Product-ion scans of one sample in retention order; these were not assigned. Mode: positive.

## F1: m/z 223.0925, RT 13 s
108.963:33 126.973:51 127.972:17 134.998:19 136.001:15 136.930:20 136.997:10 138.965:19 144.983:28 146.984:14 153.010:24 154.968:12 156.974:31 162.993:100 163.996:21 164.992:43 172.977:14 184.970:16 190.988:34 192.991:10 218.983:26 220.979:13

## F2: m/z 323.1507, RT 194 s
106.065:3 126.089:4 136.075:66 137.079:4 138.094:6 139.005:4 159.117:3 164.070:100 165.073:13 166.079:4 182.081:7 204.139:6 220.093:3 265.114:3 294.955:3

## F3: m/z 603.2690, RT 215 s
86.095:7 161.060:7 209.077:6 227.058:19 245.067:28 246.070:12 263.080:77 267.116:6 281.090:11 285.025:6 341.153:6 415.164:100 416.172:20

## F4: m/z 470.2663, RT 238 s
121.064:5 123.041:7 126.091:10 156.076:8 180.102:7 185.046:5 209.077:5 211.099:5 223.090:5 265.102:6 267.115:9 279.115:6 285.155:11 303.170:7 345.181:100 346.184:15 470.263:52

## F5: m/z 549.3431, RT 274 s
123.043:3 155.066:2 181.082:2 195.099:2 197.078:3 249.110:2 299.175:42 300.183:100 301.185:24 302.191:3 339.103:2 359.060:2 424.260:11 425.266:17 426.279:7 427.278:2 549.344:27

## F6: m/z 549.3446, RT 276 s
123.041:5 135.082:6 137.060:10 157.017:7 165.056:4 193.041:4 195.095:5 197.075:8 198.085:4 227.156:5 255.121:7 285.119:4 285.159:4 295.149:6 299.176:70 300.182:100 301.187:32 424.255:14 425.265:31 426.272:27 547.328:8 549.341:42

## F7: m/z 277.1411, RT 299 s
173.051:24 195.054:5 201.047:100 219.057:67 220.061:6

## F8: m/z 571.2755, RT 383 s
97.063:6 123.042:14 123.080:7 137.057:18 153.092:8 157.019:6 165.049:6 179.068:12 179.106:11 181.084:22 195.100:9 211.092:11 223.091:7 237.116:11 239.086:7 267.125:8 295.154:7 553.277:8 568.374:8 569.279:100 569.384:8 571.280:16

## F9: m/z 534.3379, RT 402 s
102.067:3 113.059:4 123.040:9 125.097:3 133.085:4 137.057:5 137.097:4 151.074:3 157.016:4 177.113:3 179.066:3 183.062:3 191.031:3 197.079:4 209.072:3 211.094:5 237.111:3 255.125:3 333.166:3 531.336:3 531.827:3 534.338:100

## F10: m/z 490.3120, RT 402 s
89.058:3 121.064:3 123.041:7 123.080:5 133.088:4 177.113:4 181.083:3 207.100:3 209.080:5 223.096:4 251.128:2 255.121:4 327.227:3 341.238:4 405.199:9 406.203:3 423.215:7 437.194:3 487.309:3 487.804:4 488.299:3 490.312:100

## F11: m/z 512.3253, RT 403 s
89.060:3 121.059:3 123.041:8 133.080:3 165.052:3 179.070:4 193.083:5 197.079:3 198.976:3 209.075:3 237.109:5 251.088:2 251.129:5 255.120:3 267.119:5 312.293:6 323.140:3 325.166:3 423.196:3 509.323:4 510.329:4 512.323:100

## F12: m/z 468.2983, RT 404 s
93.069:5 98.987:9 123.043:7 123.080:5 133.088:8 139.071:6 149.133:8 152.076:6 159.114:6 179.066:5 193.081:10 209.085:7 223.094:7 235.131:5 257.072:5 267.122:5 279.116:6 381.198:6 411.218:18 465.289:8 465.787:5 468.298:100

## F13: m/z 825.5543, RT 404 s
123.044:1 137.059:1 177.109:1 179.072:1 181.082:1 195.101:2 197.078:1 235.131:1 237.108:1 251.123:1 253.105:2 271.115:1 307.118:1 327.145:1 381.193:1 383.171:1 411.188:1 411.219:2 427.239:1 485.140:1 485.363:1 825.554:100

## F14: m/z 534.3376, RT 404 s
89.053:4 109.100:5 113.060:4 123.041:9 133.087:4 134.087:4 137.056:12 139.074:5 179.066:5 181.086:4 197.077:4 211.095:8 223.095:4 237.109:6 255.122:8 291.151:4 307.153:6 508.214:10 509.245:5 531.252:6 531.328:4 534.336:100

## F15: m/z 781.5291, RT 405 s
121.064:1 123.041:3 123.081:1 137.056:1 137.098:1 193.084:1 209.076:1 211.092:1 237.111:2 253.104:1 255.123:1 265.108:1 345.159:1 351.177:1 393.194:1 397.183:1 411.224:1 425.214:1 439.227:1 779.409:1 779.476:1 781.529:100

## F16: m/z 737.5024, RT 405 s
123.039:3 137.058:2 179.076:1 181.085:2 194.116:1 195.100:1 196.067:1 197.077:1 209.084:1 211.095:1 221.161:1 237.109:1 293.180:1 309.126:1 311.152:1 321.171:1 323.143:1 357.154:1 735.384:1 735.483:1 735.524:1 737.502:100

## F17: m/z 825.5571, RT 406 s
123.041:5 137.059:2 183.072:1 197.076:1 198.083:1 235.134:1 237.108:2 269.131:1 271.088:1 277.142:2 291.155:1 337.161:2 369.184:1 411.214:1 439.186:1 441.212:1 823.491:1 823.537:2 825.554:100

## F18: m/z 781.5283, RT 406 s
123.041:2 137.057:2 157.017:1 179.068:2 181.084:2 193.084:1 197.079:3 209.082:2 251.125:2 255.122:1 269.137:1 309.128:2 345.151:1 351.176:1 379.170:1 403.192:1 407.251:1 409.218:1 411.158:1 725.359:1 778.373:1 781.528:100

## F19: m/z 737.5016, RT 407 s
111.044:1 123.042:3 123.083:1 137.055:1 181.084:2 195.103:2 197.081:2 209.079:2 211.092:1 221.120:1 237.108:2 251.128:1 259.174:1 283.113:2 343.164:2 363.211:2 401.177:1 735.459:3 735.540:1 737.502:100

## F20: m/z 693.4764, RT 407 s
111.045:2 123.044:3 137.056:3 165.050:3 166.093:2 179.110:2 181.082:4 223.096:2 237.113:2 251.127:3 255.121:2 267.117:2 277.142:2 283.112:3 293.129:2 335.144:3 355.176:2 367.146:2 501.232:2 691.344:2 691.752:3 693.476:100

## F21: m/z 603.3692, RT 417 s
89.059:13 97.065:7 123.042:20 133.081:8 137.057:13 166.090:7 177.110:11 179.065:13 181.083:8 197.082:10 209.079:17 237.107:9 237.147:10 239.090:10 251.087:7 253.102:8 253.139:8 271.122:8 329.157:9 349.202:7 601.359:17 603.366:100

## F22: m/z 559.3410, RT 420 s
89.061:21 123.040:37 133.086:38 137.057:21 139.001:16 153.090:15 166.092:23 195.098:17 197.079:31 209.072:23 223.094:30 237.106:18 253.111:15 253.140:16 255.123:16 267.122:16 365.156:17 377.214:17 556.353:36 556.852:34 557.352:30 559.339:100

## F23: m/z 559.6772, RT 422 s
105.070:22 111.082:21 123.044:32 123.081:45 131.084:22 133.089:32 137.056:31 181.086:27 197.077:33 211.089:19 223.095:26 251.087:21 251.125:27 255.114:25 283.119:39 289.161:22 311.148:18 323.149:24 556.355:28 556.852:37 557.660:22 559.680:100

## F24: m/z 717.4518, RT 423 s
121.062:2 123.041:6 133.089:7 137.057:4 139.037:2 166.095:2 175.029:2 177.112:3 179.103:2 181.084:3 197.081:5 209.075:3 271.113:2 299.257:4 311.149:3 329.154:2 353.163:2 377.224:2 385.181:2 437.189:2 715.435:4 717.452:100

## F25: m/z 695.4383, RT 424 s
123.042:3 133.086:6 137.056:3 155.103:2 195.097:3 197.077:2 209.076:2 211.095:3 237.108:3 253.098:3 267.120:2 283.113:2 307.151:3 311.150:2 323.144:2 351.173:3 377.233:2 409.218:2 629.397:2 693.357:3 693.468:13 695.435:100

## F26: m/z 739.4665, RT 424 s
123.043:3 123.080:6 133.085:5 193.082:5 197.076:3 199.093:3 237.109:3 251.127:3 255.119:5 269.128:3 271.118:3 295.152:4 309.133:3 321.241:7 323.141:4 343.167:4 417.215:3 443.353:3 736.471:3 737.379:4 737.509:20 739.462:100

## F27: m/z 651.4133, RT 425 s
109.065:2 111.080:3 123.042:4 133.086:4 144.077:3 177.109:3 179.066:2 181.082:4 197.078:2 211.095:2 223.091:2 237.113:4 269.140:2 291.122:2 295.147:2 311.153:4 349.234:2 369.186:2 381.185:2 648.405:4 649.444:17 651.411:100

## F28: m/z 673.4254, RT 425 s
89.059:4 97.065:3 102.070:2 123.042:3 133.084:6 137.057:4 165.052:3 181.077:3 197.078:6 199.152:2 209.078:2 223.092:2 237.106:3 251.131:4 253.103:2 295.154:2 311.143:3 325.164:3 347.186:2 385.185:3 671.362:3 673.424:100

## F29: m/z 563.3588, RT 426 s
113.060:2 123.043:7 133.086:3 137.059:3 179.067:3 189.047:2 197.077:2 209.080:4 211.092:2 237.113:2 278.182:2 491.243:2 493.257:2 505.221:2 505.309:2 519.244:4 523.269:10 537.253:2 560.355:4 561.301:2 561.396:22 563.358:100

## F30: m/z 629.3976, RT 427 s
123.043:4 133.086:3 137.057:5 177.113:2 195.099:4 197.079:5 209.079:7 221.118:2 237.076:3 237.109:6 253.137:3 267.119:4 295.154:3 309.129:3 325.163:3 329.156:4 341.170:2 369.183:3 611.164:3 627.312:3 627.418:3 629.397:100

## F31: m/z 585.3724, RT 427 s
89.062:2 123.041:3 123.078:3 133.084:3 137.057:3 177.110:2 193.122:2 197.079:3 221.115:2 237.107:3 239.122:2 251.129:3 255.121:3 281.141:2 295.152:2 327.140:2 419.217:2 558.025:2 583.260:4 583.336:2 583.381:2 585.371:100

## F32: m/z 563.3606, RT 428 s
123.041:5 123.080:3 133.086:3 181.083:3 193.081:3 195.096:3 209.082:2 223.093:2 251.131:2 267.117:2 311.144:2 372.162:2 385.188:2 386.183:2 419.226:2 505.221:2 519.235:3 523.268:6 537.256:2 560.001:2 561.394:19 563.358:100

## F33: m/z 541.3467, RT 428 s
89.059:4 123.040:8 123.081:3 133.087:2 134.046:3 137.059:3 177.111:3 179.072:2 181.084:3 209.082:3 237.109:5 253.141:4 255.119:2 267.119:4 279.124:3 289.164:2 295.149:3 423.217:3 481.367:2 539.275:4 539.330:3 541.345:100

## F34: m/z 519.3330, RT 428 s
71.088:3 89.058:4 95.086:3 113.062:3 123.042:5 123.084:3 137.061:4 163.072:3 169.088:3 181.083:4 197.077:4 223.093:4 237.110:3 249.110:4 255.119:3 259.126:3 277.145:3 291.227:4 517.268:4 517.369:41 519.331:100

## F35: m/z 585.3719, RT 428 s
123.041:9 124.082:3 133.085:6 137.058:3 166.087:4 179.068:3 181.087:4 193.085:3 195.102:4 197.079:5 209.079:9 249.108:3 255.118:3 265.107:3 271.118:3 279.116:3 311.144:4 511.276:3 562.340:3 583.266:3 583.391:3 585.371:100

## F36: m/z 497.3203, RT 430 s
89.060:6 98.985:5 121.062:5 123.038:7 123.081:8 137.056:7 155.010:4 177.085:6 179.069:6 181.080:5 195.098:5 197.079:9 209.075:6 237.108:11 253.102:8 267.115:7 295.151:5 309.133:5 494.319:5 495.214:5 495.337:18 497.319:100

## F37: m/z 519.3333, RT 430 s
97.065:3 119.086:3 123.042:6 123.081:3 137.096:3 179.069:3 181.082:5 193.079:4 195.099:4 209.080:4 211.094:4 237.108:6 251.129:3 255.118:3 267.127:3 295.145:3 309.124:3 516.326:3 517.254:4 517.308:3 517.370:37 519.334:100

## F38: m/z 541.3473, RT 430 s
109.100:5 123.041:7 124.081:5 125.094:5 137.057:3 151.075:4 177.114:6 179.069:4 179.105:6 195.100:4 197.078:4 209.078:5 223.092:4 237.110:15 253.119:4 263.121:3 267.121:7 295.120:4 538.259:7 539.303:4 539.370:8 541.346:100

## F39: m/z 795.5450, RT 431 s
123.040:2 137.055:3 151.072:1 153.054:1 197.080:3 209.077:2 237.112:2 255.119:2 277.174:1 297.133:1 323.140:1 327.142:2 339.174:1 341.163:1 395.165:2 416.186:1 423.193:1 449.192:1 792.491:2 793.389:2 793.506:1 795.545:100

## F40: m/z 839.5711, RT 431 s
89.057:1 113.059:1 177.089:1 181.086:2 183.065:2 193.085:2 235.130:2 237.107:1 239.089:1 255.122:1 281.137:1 337.156:2 387.200:1 409.178:1 423.236:1 425.237:1 441.251:1 461.221:1 539.289:2 836.491:1 837.534:1 839.571:100

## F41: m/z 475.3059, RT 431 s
109.064:7 121.101:4 123.040:6 124.081:5 133.084:4 135.120:3 137.055:6 139.072:4 145.099:4 151.078:4 163.114:4 177.126:4 179.069:4 181.086:5 187.149:4 195.099:4 197.079:7 472.805:4 473.347:41 475.305:100

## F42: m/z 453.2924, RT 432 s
89.059:8 107.083:11 121.063:17 121.100:9 123.041:27 123.079:20 135.115:9 137.060:12 139.076:9 148.118:8 163.111:15 177.088:10 179.104:10 209.077:23 223.093:13 237.113:14 251.129:8 267.122:12 450.276:11 450.789:12 451.296:13 453.291:100

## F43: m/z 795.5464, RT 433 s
123.043:3 137.061:1 177.090:1 181.083:2 193.082:1 195.065:2 195.098:1 197.077:2 223.093:1 237.113:1 251.124:1 253.105:1 255.118:2 283.116:1 329.163:1 341.159:2 381.184:1 423.194:1 775.506:1 793.381:1 793.491:2 795.544:100

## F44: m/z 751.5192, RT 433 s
123.042:1 137.055:2 181.084:2 197.081:2 209.078:2 237.108:2 251.125:1 283.110:1 341.155:1 343.174:2 361.279:1 379.181:1 393.191:1 411.196:1 427.196:1 427.233:1 437.198:2 443.222:1 748.530:1 749.424:2 749.535:2 751.519:100

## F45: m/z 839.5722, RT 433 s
109.100:1 123.044:3 137.056:2 177.085:1 181.085:3 195.044:1 209.084:2 237.109:4 267.126:2 293.176:2 323.146:1 329.157:2 369.186:2 383.201:2 395.210:1 397.200:1 417.197:3 455.234:1 465.247:2 467.266:2 481.246:1 839.571:100

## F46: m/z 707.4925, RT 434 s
123.041:3 123.079:2 137.054:2 181.084:2 197.079:2 223.091:1 239.121:1 265.103:1 271.117:2 305.209:1 323.144:2 329.165:2 337.126:2 343.175:1 369.193:1 385.186:1 401.172:1 425.216:2 673.402:2 705.403:2 705.500:3 707.493:100

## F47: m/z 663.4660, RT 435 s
123.041:5 137.057:3 181.084:2 193.083:2 197.079:2 209.076:2 211.094:1 237.113:4 255.118:2 267.120:2 295.152:2 305.207:2 329.156:3 335.184:2 343.172:2 357.160:2 363.179:2 363.234:1 367.175:2 660.420:2 661.424:2 663.466:100

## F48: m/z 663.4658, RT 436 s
123.042:8 137.058:4 139.077:2 179.070:2 179.106:2 181.084:3 193.081:2 197.080:3 209.080:4 215.066:2 235.126:2 237.108:2 255.122:2 295.150:2 323.154:2 329.161:2 357.150:2 385.197:2 660.431:2 661.326:2 661.434:3 663.465:100

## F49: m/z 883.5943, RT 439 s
137.058:4 177.093:4 181.081:3 193.082:4 211.095:5 221.117:3 223.096:6 237.112:6 251.124:3 267.128:4 277.140:3 311.154:4 391.206:4 417.206:3 427.223:3 434.196:5 523.283:4 880.426:4 880.522:5 881.534:6 883.598:100

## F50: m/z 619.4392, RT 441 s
123.042:4 125.994:4 289.941:6 290.932:4 291.940:3 329.960:4 331.951:10 333.950:5 351.962:7 391.974:4 393.970:20 413.976:10 415.973:13 455.989:13 457.981:5 475.993:16 477.986:31 478.988:3 540.007:77 541.009:7 558.016:23 619.439:100

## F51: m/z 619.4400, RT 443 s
269.939:3 289.943:4 290.926:4 291.938:3 331.957:4 351.959:4 352.953:3 353.958:5 391.973:3 393.975:18 395.968:3 413.980:8 415.974:8 455.991:15 457.988:5 475.993:15 477.990:30 540.005:70 541.008:6 558.014:20 559.016:3 619.439:100

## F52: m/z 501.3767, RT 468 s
97.066:2 109.065:3 122.064:4 123.043:8 123.079:7 135.115:2 137.058:3 137.134:2 179.066:5 179.107:2 181.082:8 193.084:3 195.098:4 211.093:3 237.112:2 238.113:3 255.120:6 295.153:2 309.164:2 498.348:2 499.371:2 501.376:100

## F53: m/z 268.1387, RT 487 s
169.086:6 183.092:7 188.082:7 194.084:13 195.092:39 196.101:17 197.106:16 202.100:49 203.108:21 204.116:24 209.106:61 210.112:34 211.121:12 216.098:33 217.122:22 223.104:19 224.111:31 225.133:9 230.111:8 231.123:9 233.134:7 238.127:100

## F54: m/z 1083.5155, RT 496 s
535.271:100 536.274:32 537.284:23 538.288:6 539.292:2 549.257:1

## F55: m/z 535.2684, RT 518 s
123.041:17 123.082:4 137.055:8 138.066:3 179.068:5 179.107:5 181.083:11 183.062:7 197.079:9 211.092:4 221.116:4 223.092:6 251.127:8 255.119:9 271.115:4 311.141:5 463.285:5 473.360:4 533.253:11 533.387:6 533.445:5 535.271:100

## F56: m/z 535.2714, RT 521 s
123.041:17 123.079:4 123.118:4 137.056:5 179.068:8 193.084:6 195.097:9 223.094:4 237.109:13 239.088:5 249.184:5 251.125:8 253.140:5 255.119:15 277.140:5 291.154:6 295.149:6 313.163:5 327.177:7 476.263:7 533.379:7 535.271:100

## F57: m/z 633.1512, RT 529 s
123.042:27 137.057:10 138.065:10 179.068:10 181.081:23 183.060:11 193.083:12 195.098:14 197.081:21 209.077:8 211.093:9 221.115:11 235.130:10 237.106:13 251.125:10 255.120:21 295.153:10 311.143:12 329.156:49 631.323:8 631.460:17 633.149:100

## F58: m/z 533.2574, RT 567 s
123.042:100 137.056:35 179.066:21 179.106:23 181.083:22 183.064:21 193.082:26 195.098:29 197.077:44 209.078:20 211.095:37 223.094:16 237.110:41 239.088:21 255.121:51 269.139:16 282.276:16 291.158:16 295.149:16 531.321:16 531.392:41 531.441:29

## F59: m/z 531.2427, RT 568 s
121.063:17 123.042:100 137.057:38 179.067:19 181.084:32 183.064:15 193.083:22 195.098:29 197.078:42 209.079:21 211.093:24 221.113:15 223.092:15 237.110:29 253.104:19 255.121:47 267.120:16 269.136:16 271.113:15 325.159:15 369.185:13 529.422:27

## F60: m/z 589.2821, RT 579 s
123.041:100 137.057:54 179.067:19 181.084:36 183.061:20 195.100:33 197.078:59 209.078:28 211.096:31 221.115:21 237.108:22 251.128:24 253.140:22 255.119:32 283.117:21 295.155:30 309.167:21 311.143:24 329.155:57 529.461:21 587.496:53 587.548:58

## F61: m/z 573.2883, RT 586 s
123.042:100 137.057:50 179.067:28 181.083:76 193.081:29 195.098:36 197.079:58 209.079:31 211.095:27 223.093:27 237.110:59 251.127:31 253.141:21 255.119:37 267.121:21 281.136:27 283.114:23 295.153:41 311.145:25 329.156:34 571.467:27 573.295:20

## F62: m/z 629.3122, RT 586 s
123.042:100 137.057:41 181.082:51 183.064:24 193.083:33 195.100:37 197.077:59 209.079:34 237.107:52 251.123:28 253.104:28 255.120:43 267.120:31 295.150:32 309.167:23 311.147:39 313.161:27 323.147:33 325.164:32 329.157:62 627.304:26 627.517:31

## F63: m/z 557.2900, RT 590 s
123.041:100 177.091:27 179.067:23 181.083:43 183.062:26 193.082:26 195.099:51 197.079:43 209.078:29 211.095:21 221.113:30 223.093:25 235.129:23 237.109:48 251.125:32 253.139:26 255.123:35 295.153:47 311.147:23 313.158:23 329.155:25 555.270:24

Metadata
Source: Ceratotherium simum simum
MS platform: maXis
Preparation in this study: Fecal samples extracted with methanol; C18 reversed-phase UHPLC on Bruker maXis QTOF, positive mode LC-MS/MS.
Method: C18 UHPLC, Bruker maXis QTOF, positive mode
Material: feces
Extract: methanol
Data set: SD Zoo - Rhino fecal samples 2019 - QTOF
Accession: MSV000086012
